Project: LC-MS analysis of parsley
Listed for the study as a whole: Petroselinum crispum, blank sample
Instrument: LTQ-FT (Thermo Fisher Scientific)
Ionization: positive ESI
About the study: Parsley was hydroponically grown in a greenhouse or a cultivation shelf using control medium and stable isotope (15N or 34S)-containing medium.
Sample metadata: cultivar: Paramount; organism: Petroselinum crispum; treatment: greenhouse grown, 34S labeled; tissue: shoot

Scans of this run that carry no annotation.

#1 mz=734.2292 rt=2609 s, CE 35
<moz>602.2279 584.2944 464.2045 446.1804 428.2191 410.3251 332.2131 314.2035 296.0611 271.0942</moz>
<i>100 5 21 6 6 8 29 20 7 6</i>

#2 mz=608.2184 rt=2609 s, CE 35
<moz>592.2556 496.8760 434.2807 424.7142 394.9996 344.1223 326.3399 272.0802 271.0819 203.0099</moz>
<i>70 31 24 22 29 52 41 100 46 30</i>

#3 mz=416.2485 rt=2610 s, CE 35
<moz>399.1374 352.9079 323.0791 297.2216 278.9593 234.9729 190.9180 147.0297</moz>
<i>100 15 3 2 4 6 4 4</i>

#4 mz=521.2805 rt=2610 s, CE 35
<moz>503.2253 485.5673 477.3375 468.0839 467.4729 440.4527 426.2008 425.4341 293.9594 250.0073</moz>
<i>4 17 4 100 38 2 4 2 2 3</i>

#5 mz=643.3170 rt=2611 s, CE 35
<moz>625.0247 599.2349 539.0422 510.7391 481.2044 480.4848 463.2234 449.0494 395.2485 219.1734</moz>
<i>100 100 28 26 90 52 46 31 32 19</i>

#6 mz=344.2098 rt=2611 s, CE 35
<moz>335.3106 332.0728 330.0595 329.0400 327.2375 326.2537 317.3301 315.3537 280.1854 255.0695</moz>
<i>29 26 62 40 26 100 40 42 26 31</i>

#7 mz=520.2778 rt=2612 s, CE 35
<moz>485.8877 484.8494 477.2617 467.9814 467.3286 440.1803 426.0482 425.0848 250.0275 190.8874</moz>
<i>12 2 2 100 25 2 5 2 2 2</i>

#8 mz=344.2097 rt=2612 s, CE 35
<moz>330.1011 329.0366 326.2481 315.7576 298.1830 295.2369 289.1810 286.1984 272.1160 222.9925</moz>
<i>37 25 100 26 15 13 10 14 18 14</i>

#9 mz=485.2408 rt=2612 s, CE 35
<moz>476.3081 468.2036 467.2855 441.1816 353.2195 335.1617 333.1774 323.2785 289.1636 219.0952</moz>
<i>7 14 100 36 17 21 37 31 17 9</i>

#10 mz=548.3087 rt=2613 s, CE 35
<moz>531.3336 530.3127 466.9677 439.0272 425.0931 292.9506 248.9070 234.9696 205.0345 190.9443</moz>
<i>13 22 100 9 9 7 13 7 7 9</i>

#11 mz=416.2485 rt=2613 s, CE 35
<moz>400.2169 399.2539 373.2843 354.1835 353.3891 279.8969 235.9837 234.9199 191.0768 147.1246</moz>
<i>100 19 4 8 6 5 3 3 2 3</i>

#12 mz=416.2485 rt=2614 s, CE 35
<moz>400.2275 399.3239 373.2315 353.9545 352.9529 298.2317 279.9323 236.0729 234.9909 190.9872</moz>
<i>100 20 5 12 4 2 3 2 3 3</i>

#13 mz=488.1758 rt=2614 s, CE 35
<moz>469.4841 453.0678 452.3763 359.0560 326.1415 306.8824 288.9432 270.9244 240.0408 144.9579</moz>
<i>8 6 3 4 5 100 50 7 3 5</i>

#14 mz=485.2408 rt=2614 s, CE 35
<moz>468.1419 467.2910 441.2407 353.2057 335.1162 333.2149 323.2284 291.0720 289.1085 191.1539</moz>
<i>8 100 27 18 9 17 37 8 13 7</i>

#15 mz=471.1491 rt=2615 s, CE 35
<moz>453.4601 452.7643 435.4644 427.3222 425.4124 399.2035 385.3245 383.3002 289.1431 223.1515</moz>
<i>31 13 11 100 14 6 7 9 10 7</i>

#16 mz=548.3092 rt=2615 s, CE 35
<moz>531.2612 530.2743 467.1115 466.4865 439.1990 425.0440 248.9868 204.9908 203.0596 190.9910</moz>
<i>11 28 100 26 10 9 15 10 9 10</i>

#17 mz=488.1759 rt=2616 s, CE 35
<moz>470.9070 470.1795 452.5505 444.2372 423.8173 392.1576 326.2285 306.9950 289.0876 162.9922</moz>
<i>66 98 6 6 7 6 14 100 64 28</i>

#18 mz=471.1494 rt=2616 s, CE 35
<moz>454.5211 453.2014 435.3453 429.0865 427.2969 425.2820 424.6686 385.2204 289.1050 257.1953</moz>
<i>15 40 9 9 100 20 14 7 21 8</i>

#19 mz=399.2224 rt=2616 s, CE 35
<moz>381.3895 375.8263 370.2508 364.2481 355.1818 354.2426 352.9134 325.3116 278.9774 235.1460</moz>
<i>35 36 40 27 57 32 100 56 31 87</i>

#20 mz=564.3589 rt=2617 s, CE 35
<moz>547.1421 529.2390 511.0441 473.2155 429.2193 383.2288 339.3036 295.1595</moz>
<i>100 1 2 19 1 1 1 2</i>

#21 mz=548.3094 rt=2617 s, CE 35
<moz>497.0772 469.0781 468.1323 467.4655 454.9595 367.0683 323.0729 279.1180 234.9180 190.9562</moz>
<i>100 3 5 3 6 1 4 3 6 6</i>

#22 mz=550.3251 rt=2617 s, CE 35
<moz>497.0511 469.1004 468.0623 455.0477 322.9159 278.9215 234.9211 190.9836</moz>
<i>100 1 4 7 4 4 5 6</i>

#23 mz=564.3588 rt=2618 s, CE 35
<moz>547.1114 529.0070 511.0231 473.2448 455.0057 427.2560 383.2414 339.2021 295.1627 251.1647</moz>
<i>100 1 1 21 1 1 1 2 1 1</i>

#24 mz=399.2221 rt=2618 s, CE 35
<moz>355.2726 352.9159 323.0522 295.1155 278.9377 245.1475 235.1918 209.0403 190.8331 146.8829</moz>
<i>9 100 11 9 26 9 32 15 9 13</i>

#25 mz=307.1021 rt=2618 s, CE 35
<moz>292.0930 290.2185 289.1653 278.9063 275.1650 263.9913 261.1362 247.0572 204.9902 127.0506</moz>
<i>37 100 78 35 18 12 10 15 22 12</i>

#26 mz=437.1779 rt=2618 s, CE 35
<moz>419.1887 409.1625 408.2620 391.2850 379.2769 363.0960 354.3024 335.2266 203.1611</moz>
<i>4 1 1 1 100 1 1 1 1</i>

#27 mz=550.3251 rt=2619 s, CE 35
<moz>498.1677 497.0577 469.0334 455.0433 366.9896 322.9859 303.1313 278.8539 234.9631 190.9293</moz>
<i>7 100 1 5 1 3 2 2 4 3</i>

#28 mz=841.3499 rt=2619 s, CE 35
<moz>809.2482 791.2819 684.1436 679.2192 670.1522 652.1927 647.2751 643.2586 629.1876 626.2255</moz>
<i>100 11 33 36 8 28 48 6 6 20</i>

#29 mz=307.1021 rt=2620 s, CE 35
<moz>292.0931 290.0986 288.9969 279.0875 271.2640 265.1891 264.1107 247.1315 204.9633 126.9052</moz>
<i>17 100 40 29 12 12 9 11 21 12</i>

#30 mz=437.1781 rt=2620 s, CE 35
<moz>422.8024 420.0480 419.2298 418.0395 409.3579 386.8987 379.2951 321.2260 283.2188 261.0132</moz>
<i>2 1 1 2 5 3 100 1 2 1</i>

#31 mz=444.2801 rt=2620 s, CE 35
<moz>399.1875 352.9223 323.1558 297.2220 295.1366 279.1319 250.9810 234.9724 190.9033 147.0728</moz>
<i>100 30 7 6 4 10 3 18 14 14</i>

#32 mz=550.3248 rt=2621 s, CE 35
<moz>498.1856 497.0317 454.9982 322.9597 279.0516 235.0602 191.1048</moz>
<i>7 100 5 3 3 4 3</i>

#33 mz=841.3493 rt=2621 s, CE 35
<moz>809.2214 791.3328 684.2444 679.1975 670.0180 652.2658 647.2370 629.1652 626.2451 522.1831</moz>
<i>100 10 34 35 7 28 43 5 16 6</i>

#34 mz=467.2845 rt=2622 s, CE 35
<moz>450.2735 449.3159 438.9756 383.3532 334.9770 305.3652 204.9791 191.0862 146.9908 145.0084</moz>
<i>10 100 15 10 7 23 10 7 20 8</i>

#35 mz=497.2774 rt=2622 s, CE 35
<moz>479.1538 454.9436 453.2227 437.2934 435.2203 322.9637 278.8013 234.9305 191.0149 147.0285</moz>
<i>100 43 55 13 9 17 23 65 58 59</i>

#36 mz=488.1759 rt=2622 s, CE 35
<moz>471.5659 470.7071 445.2915 335.2320 327.2549 308.0832 307.0283 289.8788 288.8652 162.9222</moz>
<i>100 17 9 13 21 58 52 26 25 21</i>

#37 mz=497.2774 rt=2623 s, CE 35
<moz>479.2107 454.8674 453.3067 411.1083 323.1246 313.9857 278.9788 235.0130 190.9850 146.9363</moz>
<i>89 33 56 23 37 20 17 57 94 100</i>

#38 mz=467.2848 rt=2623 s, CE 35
<moz>449.2121 439.0887 423.2971 381.1107 305.1547 287.2240 249.0076 202.9713 190.9786 147.0695</moz>
<i>100 21 14 10 76 10 18 9 12 20</i>

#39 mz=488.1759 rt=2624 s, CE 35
<moz>471.9880 471.2552 459.4550 429.1336 327.1436 308.0711 306.8932 289.9726 289.1100 162.9211</moz>
<i>36 100 9 7 28 66 72 31 15 16</i>

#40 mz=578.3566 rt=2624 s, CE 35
<moz>561.3401 497.0778 455.1519 454.4878 367.0364 322.9536 279.0268 277.0350 235.0257 191.0396</moz>
<i>2 100 7 2 2 8 8 2 18 21</i>

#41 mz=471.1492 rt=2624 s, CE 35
<moz>455.1306 454.1853 451.3901 444.3132 425.4451 411.9991 357.1417 290.1006 289.1265 239.0636</moz>
<i>22 100 11 17 9 16 21 38 17 11</i>

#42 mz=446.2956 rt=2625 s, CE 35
<moz>429.1471 410.9561 385.0949 341.1471 323.1304 309.1881 265.1456 177.0586 147.0589</moz>
<i>100 2 1 1 1 1 1 2 2</i>

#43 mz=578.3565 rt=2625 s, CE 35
<moz>497.0704 455.0144 410.9321 367.0361 322.9008 278.9849 234.9275 232.9368 190.9212 189.0135</moz>
<i>100 10 2 3 8 9 19 2 22 2</i>

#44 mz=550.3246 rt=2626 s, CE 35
<moz>499.1440 498.1160 497.3987 456.0759 323.9648 322.9479 236.0283 235.0220 192.0321 190.9555</moz>
<i>24 100 14 5 2 2 2 2 2 2</i>

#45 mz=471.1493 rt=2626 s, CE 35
<moz>455.2214 454.1731 445.1132 428.3933 427.2267 392.2080 319.2209 310.1141 290.1157 289.1767</moz>
<i>25 100 8 34 30 8 8 8 8 14</i>

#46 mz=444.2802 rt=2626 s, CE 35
<moz>426.1653 399.1303 352.9266 323.0918 297.1544 279.2224 251.1818 234.9795 190.8125 146.9989</moz>
<i>7 100 30 4 6 8 4 19 11 21</i>

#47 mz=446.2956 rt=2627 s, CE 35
<moz>429.1273 410.9350 385.2072 341.1152 265.0797 221.0647 177.0771 147.0136</moz>
<i>100 1 1 2 1 1 1 2</i>

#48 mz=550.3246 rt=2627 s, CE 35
<moz>499.0861 498.1336 497.5299 457.1365 456.0810 324.1204 279.9549 235.9981 235.0878 190.9597</moz>
<i>38 100 22 2 6 2 2 3 2 3</i>

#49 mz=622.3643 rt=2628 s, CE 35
<moz>605.1938 587.1765 559.0403 517.1492 411.0749 366.9647 323.0952 309.0051 279.0163 235.0332</moz>
<i>100 9 3 2 2 2 3 2 2 3</i>

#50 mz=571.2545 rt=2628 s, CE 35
<moz>555.4611 554.4464 553.3069 548.7188 546.1832 543.4448 527.1288 526.2245 489.9420 409.2466</moz>
<i>2 3 100 2 3 2 3 2 2 3</i>

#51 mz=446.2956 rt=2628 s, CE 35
<moz>430.1862 429.2113 386.2955 342.2546 341.1578 147.0394</moz>
<i>100 34 1 2 1 2</i>

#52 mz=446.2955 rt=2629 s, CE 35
<moz>430.1892 429.1964 386.1458 342.2204 310.1747 266.0743 177.1002 147.1062</moz>
<i>100 50 1 1 1 1 1 2</i>

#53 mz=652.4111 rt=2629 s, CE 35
<moz>635.2040 634.5947 591.1886 547.2462 529.2645 441.1249 397.1010 353.0670 265.0340 220.9635</moz>
<i>100 8 3 3 2 1 2 3 2 2</i>

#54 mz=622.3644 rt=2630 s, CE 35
<moz>605.1363 587.1590 559.1826 410.9626 367.0515 323.1314 309.0990 279.0694 265.1518 235.0553</moz>
<i>100 8 3 3 3 4 3 3 2 2</i>

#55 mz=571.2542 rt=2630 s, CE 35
<moz>554.3889 553.2682 552.2173 527.2352 524.6380 403.1585 395.2693 369.2162 323.2870 279.1760</moz>
<i>4 100 7 4 2 4 3 2 3 2</i>

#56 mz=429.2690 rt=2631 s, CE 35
<moz>410.9156 385.2614 341.2119 309.2083 265.0492 220.8783 190.9962 177.1037 147.0050 133.0183</moz>
<i>17 36 51 32 35 30 17 100 91 63</i>

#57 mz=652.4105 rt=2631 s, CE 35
<moz>635.2359 591.3029 547.2996 529.1205 441.1788 397.0056 353.0365 309.0959 265.1381 221.1117</moz>
<i>100 2 2 2 2 2 3 3 2 1</i>

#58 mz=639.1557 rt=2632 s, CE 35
<moz>621.2103 620.2584 463.0966 301.1121 286.0595 258.0483</moz>
<i>3 1 5 100 8 2</i>

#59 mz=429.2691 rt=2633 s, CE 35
<moz>385.1735 341.1805 309.1779 278.7414 265.0616 221.0170 190.9880 177.0270 146.9850 133.0291</moz>
<i>60 63 32 17 39 40 18 88 100 87</i>

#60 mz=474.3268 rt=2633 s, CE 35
<moz>429.1489 385.2010 353.0903 341.1254 309.1635 265.2314 234.7730 221.0323 177.0105 147.0542</moz>
<i>100 6 1 4 3 2 3 4 6 8</i>
